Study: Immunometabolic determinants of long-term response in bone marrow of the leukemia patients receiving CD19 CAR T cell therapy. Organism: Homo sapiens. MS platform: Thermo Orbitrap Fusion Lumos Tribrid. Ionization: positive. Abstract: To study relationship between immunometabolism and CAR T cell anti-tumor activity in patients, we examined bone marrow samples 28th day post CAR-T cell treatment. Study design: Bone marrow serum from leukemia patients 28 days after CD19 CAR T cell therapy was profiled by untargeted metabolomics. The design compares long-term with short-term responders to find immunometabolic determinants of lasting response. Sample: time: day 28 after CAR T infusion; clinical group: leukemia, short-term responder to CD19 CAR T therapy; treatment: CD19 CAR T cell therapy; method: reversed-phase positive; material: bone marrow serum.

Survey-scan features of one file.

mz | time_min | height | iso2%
894.1995 | 6.22 | 9.4e5 | -
584.7171 | 6.22 | 8.3e5 | -
893.9493 | 6.22 | 7.9e5 | -
715.1610 | 6.22 | 7.9e5 | -
715.9628 | 6.22 | 7.7e5 | -
345.1843 | 6.22 | 7.6e5 | -
884.4436 | 6.24 | 1.4e6 | -
884.8435 | 6.24 | 8.1e5 | -
272.1858 | 6.24 | 7.3e5 | -
737.2047 | 6.25 | 3.1e6 | -
667.3052 | 6.25 | 2.8e6 | -
737.0374 | 6.25 | 2.4e6 | -
737.5385 | 6.25 | 1.9e6 | -
736.8702 | 6.25 | 1.3e6 | -
884.6439 | 6.25 | 1.3e6 | -
884.2423 | 6.25 | 1.2e6 | -
114.0913 | 6.25 | 9.2e5 | -
573.3131 | 6.26 | 4.8e6 | -
715.3874 | 6.26 | 4.8e6 | -
953.5133 | 6.26 | 1.7e6 | -
178.2880 | 6.26 | 6.8e5 | -
879.6942 | 6.27 | 5.0e6 | -
703.7571 | 6.27 | 4.5e6 | -
704.5588 | 6.27 | 3.8e6 | -
879.4437 | 6.27 | 2.7e6 | -
138.9860 | 6.27 | 1.0e6 | -
766.4075 | 6.27 | 1.0e6 | -
178.2894 | 6.27 | 7.5e5 | -
766.1579 | 6.27 | 6.8e5 | -
201.1598 | 6.28 | 4.8e6 | -
344.2279 | 6.28 | 3.0e6 | -
195.0877 | 6.28 | 2.0e6 | -
327.2014 | 6.28 | 1.3e6 | -
552.2301 | 6.28 | 7.4e5 | -
349.1833 | 6.28 | 6.2e5 | -
539.2698 | 6.29 | 4.2e6 | -
197.1285 | 6.29 | 1.3e6 | -
573.2730 | 6.29 | 8.8e5 | -
651.0059 | 6.29 | 7.7e5 | -
230.1753 | 6.29 | 7.1e5 | -
573.0225 | 6.29 | 6.8e5 | -
358.2072 | 6.32 | 6.4e5 | -
762.1763 | 6.33 | 7.1e5 | -
442.5130 | 6.34 | 1.1e6 | -
263.1391 | 6.34 | 8.1e5 | -
643.2921 | 6.34 | 7.6e5 | -
512.9022 | 6.35 | 2.9e6 | -
779.8400 | 6.35 | 1.0e6 | -
527.5415 | 6.35 | 9.5e5 | -
372.1864 | 6.36 | 3.4e6 | -
113.9637 | 6.36 | 2.7e6 | -
377.1419 | 6.36 | 1.6e6 | -
125.0597 | 6.36 | 1.3e6 | -
722.2846 | 6.36 | 1.2e6 | -
128.9507 | 6.36 | 1.2e6 | -
361.6462 | 6.36 | 1.0e6 | -
280.1544 | 6.36 | 8.5e5 | -
400.2178 | 6.36 | 6.0e5 | -
248.2221 | 6.37 | 2.6e6 | -
621.2371 | 6.37 | 1.2e6 | -
162.9982 | 6.38 | 4.4e6 | -
164.9941 | 6.38 | 9.5e5 | -
416.2279 | 6.39 | 7.0e5 | -
618.3425 | 6.40 | 3.8e6 | -
178.2868 | 6.40 | 1.6e6 | -
503.8624 | 6.41 | 3.3e6 | -
744.8224 | 6.41 | 3.1e6 | -
501.8724 | 6.41 | 2.9e6 | -
178.2896 | 6.41 | 2.4e6 | -
755.2891 | 6.41 | 2.4e6 | -
506.8602 | 6.41 | 1.9e6 | -
497.2105 | 6.41 | 1.4e6 | -
752.3044 | 6.41 | 1.3e6 | -
745.3192 | 6.41 | 1.3e6 | -
759.7864 | 6.41 | 1.2e6 | -
509.8651 | 6.41 | 1.2e6 | -
496.8815 | 6.41 | 8.6e5 | -
376.6557 | 6.41 | 8.3e5 | -
388.2541 | 6.42 | 2.9e6 | -
257.1623 | 6.42 | 1.8e6 | -
940.6951 | 6.42 | 1.7e6 | -
126.1364 | 6.42 | 1.1e6 | -
393.2095 | 6.42 | 1.1e6 | -
371.2275 | 6.42 | 9.8e5 | -
562.2981 | 6.43 | 8.6e5 | -
287.1003 | 6.44 | 1.7e6 | -
637.3140 | 6.44 | 1.1e6 | -
130.0498 | 6.44 | 1.0e6 | -
123.0403 | 6.44 | 6.0e5 | -
160.1332 | 6.46 | 1.5e6 | -
402.2333 | 6.46 | 9.2e5 | -
128.9507 | 6.47 | 1.2e6 | -
140.9820 | 6.47 | 8.0e5 | -
138.0914 | 6.47 | 7.9e5 | -
125.9862 | 6.48 | 1.3e6 | -
130.0079 | 6.48 | 1.1e6 | -
154.9902 | 6.48 | 9.0e5 | -
332.8718 | 6.48 | 6.8e5 | -
304.2121 | 6.49 | 3.9e6 | -
416.2128 | 6.49 | 3.2e6 | -
471.2235 | 6.49 | 1.5e6 | -
680.3062 | 6.49 | 8.5e5 | -
421.1682 | 6.50 | 1.2e6 | -
444.2440 | 6.50 | 6.5e5 | -
539.5578 | 6.51 | 4.5e6 | -
819.8226 | 6.51 | 2.4e6 | -
560.1999 | 6.51 | 1.5e6 | -
552.2067 | 6.51 | 1.4e6 | -
839.7961 | 6.51 | 1.4e6 | -
557.1952 | 6.51 | 9.7e5 | -
547.5450 | 6.51 | 7.9e5 | -
835.2883 | 6.51 | 7.7e5 | -
178.2894 | 6.51 | 7.6e5 | -
827.8066 | 6.51 | 6.8e5 | -
480.2129 | 6.51 | 6.0e5 | -
432.2803 | 6.52 | 3.5e6 | -
840.7585 | 6.52 | 1.2e6 | -
415.2539 | 6.52 | 6.6e5 | -
215.1254 | 6.53 | 1.8e6 | -
126.1364 | 6.53 | 1.1e6 | -
443.2501 | 6.54 | 4.2e6 | -
202.2165 | 6.54 | 3.1e6 | -
773.3141 | 6.54 | 9.3e5 | -
989.2507 | 6.55 | 8.3e5 | -
988.2480 | 6.55 | 7.8e5 | -
430.0915 | 6.56 | 5.1e6 | -
254.0594 | 6.56 | 3.1e6 | -
988.7496 | 6.56 | 1.8e6 | -
988.4991 | 6.56 | 1.5e6 | -
200.2009 | 6.56 | 1.5e6 | -
279.1703 | 6.56 | 1.5e6 | -
452.0735 | 6.56 | 7.5e5 | -
445.7348 | 6.56 | 5.8e5 | -
113.9637 | 6.57 | 2.7e6 | -
125.9862 | 6.57 | 1.4e6 | -
446.2596 | 6.57 | 1.1e6 | -
759.8440 | 6.58 | 1.4e6 | -
126.1365 | 6.58 | 9.4e5 | -
543.3032 | 6.59 | 9.7e5 | -
610.0402 | 6.60 | 6.3e5 | -
460.2388 | 6.61 | 3.3e6 | -
699.3658 | 6.61 | 9.8e5 | -
465.1939 | 6.61 | 9.3e5 | -
128.9507 | 6.62 | 1.3e6 | -
312.0651 | 6.63 | 4.7e6 | -
476.3062 | 6.63 | 3.7e6 | -
125.9862 | 6.63 | 1.4e6 | -
141.9586 | 6.63 | 1.2e6 | -
183.1017 | 6.63 | 7.6e5 | -
123.0804 | 6.63 | 7.5e5 | -
459.2799 | 6.63 | 6.3e5 | -
288.2172 | 6.63 | 5.9e5 | -
561.2665 | 6.66 | 6.3e5 | -
169.0859 | 6.67 | 1.6e6 | -
125.9862 | 6.67 | 1.4e6 | -
490.2857 | 6.67 | 1.3e6 | -
138.9860 | 6.67 | 7.6e5 | -
123.0804 | 6.67 | 6.8e5 | -
313.1549 | 6.68 | 2.7e6 | -
318.1913 | 6.68 | 6.2e5 | -
218.2116 | 6.69 | 7.4e5 | -
776.8365 | 6.70 | 6.7e5 | -
245.1360 | 6.71 | 2.6e6 | -
223.1542 | 6.71 | 1.5e6 | -
268.2118 | 6.71 | 7.9e5 | -
138.9860 | 6.71 | 7.3e5 | -
520.3325 | 6.71 | 3.2e6 | -
504.2650 | 6.71 | 1.6e6 | -
143.0396 | 6.71 | 1.2e6 | -
123.1168 | 6.71 | 6.7e5 | -
637.2824 | 6.72 | 1.5e6 | -
283.0077 | 6.72 | 9.6e5 | -
285.0058 | 6.72 | 8.4e5 | -
251.1755 | 6.72 | 7.1e5 | -
565.2251 | 6.73 | 1.3e6 | -
1129.4411 | 6.73 | 8.9e5 | -
202.2166 | 6.73 | 6.3e5 | -
125.9862 | 6.75 | 1.4e6 | -
534.3120 | 6.75 | 1.2e6 | -
655.2807 | 6.75 | 6.4e5 | -
839.3410 | 6.76 | 1.9e6 | -
128.9507 | 6.76 | 1.3e6 | -
130.0079 | 6.76 | 1.0e6 | -
743.0466 | 6.77 | 3.7e6 | -
130.9664 | 6.77 | 8.1e5 | -
714.0357 | 6.77 | 7.1e5 | -
372.2591 | 6.78 | 6.9e5 | -
211.1441 | 6.78 | 5.8e5 | -
779.6101 | 6.79 | 3.1e6 | -
952.5207 | 6.79 | 3.0e6 | -
779.5191 | 6.79 | 2.9e6 | -
857.3696 | 6.79 | 2.7e6 | -
564.3588 | 6.79 | 2.4e6 | -
857.5705 | 6.79 | 2.2e6 | -
1071.5848 | 6.79 | 2.0e6 | -
714.5595 | 6.79 | 2.0e6 | -
952.8548 | 6.79 | 1.6e6 | -
1071.4597 | 6.79 | 1.5e6 | -
430.2436 | 6.79 | 1.5e6 | -
952.2984 | 6.79 | 1.4e6 | -
714.4762 | 6.79 | 1.4e6 | -
659.8247 | 6.79 | 1.3e6 | -
714.9769 | 6.79 | 1.3e6 | -
714.8933 | 6.79 | 1.3e6 | -
779.8834 | 6.79 | 1.2e6 | -
659.6710 | 6.79 | 1.2e6 | -
779.3364 | 6.79 | 1.1e6 | -
857.1690 | 6.79 | 1.1e6 | -
659.9798 | 6.79 | 9.7e5 | -
779.2453 | 6.79 | 8.1e5 | -
857.8700 | 6.79 | 7.6e5 | -
1224.5234 | 6.79 | 6.7e5 | -
659.9019 | 6.79 | 6.6e5 | -
715.0608 | 6.79 | 5.8e5 | -
714.6428 | 6.80 | 2.4e6 | -
952.4094 | 6.80 | 2.0e6 | -
779.4277 | 6.80 | 2.0e6 | -
779.7011 | 6.80 | 1.9e6 | -
857.4696 | 6.80 | 1.9e6 | -
714.7267 | 6.80 | 1.9e6 | -
779.7921 | 6.80 | 1.7e6 | -
857.2697 | 6.80 | 1.7e6 | -
952.7436 | 6.80 | 1.7e6 | -
1071.3337 | 6.80 | 1.2e6 | -
1071.2089 | 6.80 | 8.5e5 | -
1071.9610 | 6.80 | 7.9e5 | -
857.7707 | 6.80 | 7.7e5 | -
659.7484 | 6.80 | 7.6e5 | -
296.0703 | 6.80 | 7.2e5 | -
472.1019 | 6.80 | 7.0e5 | -
548.2914 | 6.80 | 6.8e5 | -
952.1864 | 6.80 | 6.2e5 | -
1224.3820 | 6.80 | 6.0e5 | -
318.2276 | 6.80 | 5.9e5 | -
304.2121 | 6.81 | 9.2e5 | -
272.1857 | 6.81 | 5.8e5 | -
394.1973 | 6.82 | 9.2e5 | -
284.1858 | 6.82 | 6.1e5 | -
725.5889 | 6.85 | 1.3e6 | -
725.8395 | 6.85 | 8.4e5 | -
608.3854 | 6.86 | 1.5e6 | -
284.2069 | 6.87 | 1.9e6 | -
128.9507 | 6.88 | 1.2e6 | -
416.2856 | 6.88 | 5.8e5 | -
381.1951 | 6.89 | 2.6e6 | -
867.6591 | 6.89 | 9.3e5 | -
991.3227 | 6.89 | 7.9e5 | -
991.6102 | 6.89 | 7.3e5 | -
991.7524 | 6.89 | 6.7e5 | -
400.1686 | 6.89 | 6.0e5 | -
991.1798 | 6.89 | 5.8e5 | -
991.4657 | 6.90 | 6.9e5 | -
123.0804 | 6.92 | 8.9e5 | -
128.9507 | 6.93 | 1.1e6 | -
652.4115 | 6.93 | 6.6e5 | -
123.0804 | 6.95 | 9.8e5 | -
281.1748 | 6.95 | 8.3e5 | -
123.0403 | 6.95 | 6.2e5 | -
484.1164 | 6.95 | 8.4e5 | -
109.0648 | 6.95 | 6.3e5 | -
126.1364 | 6.96 | 9.8e5 | -
139.0754 | 6.97 | 9.8e5 | -
601.2660 | 6.97 | 9.4e5 | -
237.1485 | 6.98 | 1.1e6 | -
153.0910 | 6.99 | 7.0e5 | -
111.0804 | 7.00 | 6.9e5 | -
145.0352 | 7.01 | 9.8e5 | -
301.1186 | 7.02 | 4.8e6 | -
319.1291 | 7.02 | 4.0e6 | -
302.1026 | 7.02 | 2.4e6 | -
283.1078 | 7.02 | 2.0e6 | -
341.1109 | 7.02 | 1.1e6 | -
167.0128 | 7.02 | 7.4e5 | -
126.1364 | 7.03 | 8.9e5 | -
239.0916 | 7.04 | 1.8e6 | -
386.2750 | 7.05 | 8.7e5 | -
793.4081 | 7.05 | 7.5e5 | -
123.0804 | 7.07 | 7.7e5 | -
128.9507 | 7.08 | 1.2e6 | -
332.2433 | 7.08 | 6.4e5 | -
206.0812 | 7.09 | 1.2e6 | -
799.1026 | 7.10 | 4.5e6 | -
799.4367 | 7.10 | 3.2e6 | -
798.9356 | 7.10 | 2.8e6 | -
958.7211 | 7.10 | 2.5e6 | -
705.2435 | 7.10 | 2.5e6 | -
958.9215 | 7.10 | 2.3e6 | -
959.1218 | 7.10 | 2.0e6 | -
958.5208 | 7.10 | 1.8e6 | -
799.7705 | 7.10 | 1.4e6 | -
959.3227 | 7.10 | 1.3e6 | -
251.1854 | 7.10 | 9.5e5 | -
798.7683 | 7.10 | 8.1e5 | -
958.3200 | 7.10 | 7.3e5 | -
720.7436 | 7.10 | 6.3e5 | -
1396.5626 | 7.11 | 2.8e6 | 27
717.7597 | 7.11 | 2.7e6 | -
709.7756 | 7.11 | 2.7e6 | -
273.1673 | 7.11 | 2.1e6 | -
725.2424 | 7.11 | 1.8e6 | -
729.7496 | 7.11 | 1.1e6 | -
178.2865 | 7.11 | 9.3e5 | -
1413.5902 | 7.11 | 6.6e5 | -
430.3011 | 7.14 | 7.9e5 | -
211.1329 | 7.14 | 6.4e5 | -
319.1290 | 7.15 | 2.5e6 | -
227.0759 | 7.15 | 1.5e6 | -
283.1078 | 7.15 | 1.4e6 | -
645.5640 | 7.16 | 4.9e6 | -
645.3131 | 7.16 | 3.0e6 | -
860.0810 | 7.16 | 2.0e6 | -
646.0648 | 7.16 | 1.9e6 | -
218.2117 | 7.16 | 1.1e6 | -
301.1185 | 7.19 | 4.5e6 | -
302.1026 | 7.19 | 3.3e6 | -
341.1108 | 7.19 | 7.4e5 | -
862.1612 | 7.20 | 1.2e6 | -
689.9304 | 7.20 | 1.2e6 | -
689.7298 | 7.20 | 1.1e6 | -
862.4112 | 7.20 | 1.0e6 | -
474.3273 | 7.20 | 8.7e5 | -
690.1308 | 7.20 | 8.3e5 | -
376.6246 | 7.20 | 6.3e5 | -
169.9773 | 7.21 | 1.2e6 | -
142.1226 | 7.23 | 5.8e5 | -
361.9921 | 7.24 | 1.1e6 | -
111.0202 | 7.24 | 9.3e5 | -
370.9868 | 7.24 | 6.3e5 | -
529.0934 | 7.25 | 3.6e6 | -
190.0976 | 7.25 | 2.1e6 | -
156.0110 | 7.25 | 2.0e6 | -
160.0869 | 7.25 | 1.7e6 | -
108.0443 | 7.25 | 1.5e6 | -
299.1175 | 7.25 | 1.2e6 | -
292.0155 | 7.25 | 1.1e6 | -
144.1747 | 7.25 | 1.1e6 | -
234.2066 | 7.25 | 1.0e6 | -
918.3338 | 7.25 | 1.0e6 | -
271.1725 | 7.25 | 7.8e5 | -
311.1652 | 7.25 | 7.6e5 | -
1059.5380 | 7.25 | 7.6e5 | -
279.1203 | 7.25 | 6.6e5 | -
861.1276 | 7.26 | 1.3e6 | -
1059.6165 | 7.26 | 1.1e6 | -
983.8588 | 7.26 | 1.0e6 | -
918.4011 | 7.26 | 9.4e5 | -
918.4681 | 7.26 | 8.7e5 | -
918.2008 | 7.26 | 6.8e5 | -
858.1272 | 7.27 | 1.2e6 | -
274.1650 | 7.27 | 9.7e5 | -
980.7154 | 7.27 | 8.0e5 | -
139.9878 | 7.27 | 7.4e5 | -
983.7144 | 7.27 | 6.2e5 | -
125.9862 | 7.28 | 1.3e6 | -
518.3533 | 7.28 | 6.7e5 | -
302.1965 | 7.28 | 6.5e5 | -
918.2670 | 7.28 | 6.1e5 | -
195.1380 | 7.28 | 6.0e5 | -
915.3344 | 7.29 | 1.1e6 | -
817.4148 | 7.29 | 8.9e5 | -
269.1568 | 7.29 | 6.4e5 | -
587.2866 | 7.30 | 2.0e6 | -
992.5003 | 7.30 | 1.5e6 | -
868.5013 | 7.30 | 1.2e6 | -
302.1026 | 7.31 | 3.8e6 | -
926.3343 | 7.31 | 2.2e6 | -
319.1290 | 7.31 | 1.4e6 | -
992.3572 | 7.31 | 1.3e6 | -
868.3119 | 7.31 | 1.0e6 | -
926.1334 | 7.31 | 7.5e5 | -
301.1186 | 7.32 | 3.4e6 | -
868.3775 | 7.32 | 7.3e5 | -
310.2016 | 7.36 | 3.1e6 | -
185.1149 | 7.38 | 3.5e6 | -
318.0521 | 7.39 | 2.8e6 | -
992.2095 | 7.45 | 5.0e6 | -
992.2742 | 7.45 | 5.0e6 | -
794.5712 | 7.45 | 4.9e6 | -
1221.4101 | 7.45 | 3.9e6 | -
1221.4886 | 7.45 | 3.8e6 | -
1323.1118 | 7.45 | 2.9e6 | -
835.0737 | 7.45 | 2.4e6 | -
883.4678 | 7.45 | 2.3e6 | -
721.9731 | 7.45 | 1.8e6 | -
1134.3118 | 7.46 | 4.1e6 | -
722.1103 | 7.46 | 4.0e6 | -
1221.3354 | 7.46 | 3.6e6 | -
882.6890 | 7.46 | 3.4e6 | -
1133.9518 | 7.46 | 3.4e6 | -
756.2115 | 7.46 | 3.2e6 | -
1221.5689 | 7.46 | 3.2e6 | -
1134.0255 | 7.46 | 3.0e6 | -
936.6713 | 7.46 | 3.0e6 | -
793.9205 | 7.46 | 2.9e6 | -
884.5763 | 7.46 | 2.4e6 | -
933.7857 | 7.46 | 2.1e6 | -
933.1413 | 7.46 | 1.7e6 | -
836.2850 | 7.47 | 4.6e6 | -
1058.9586 | 7.47 | 3.6e6 | -
838.1802 | 7.47 | 2.5e6 | -
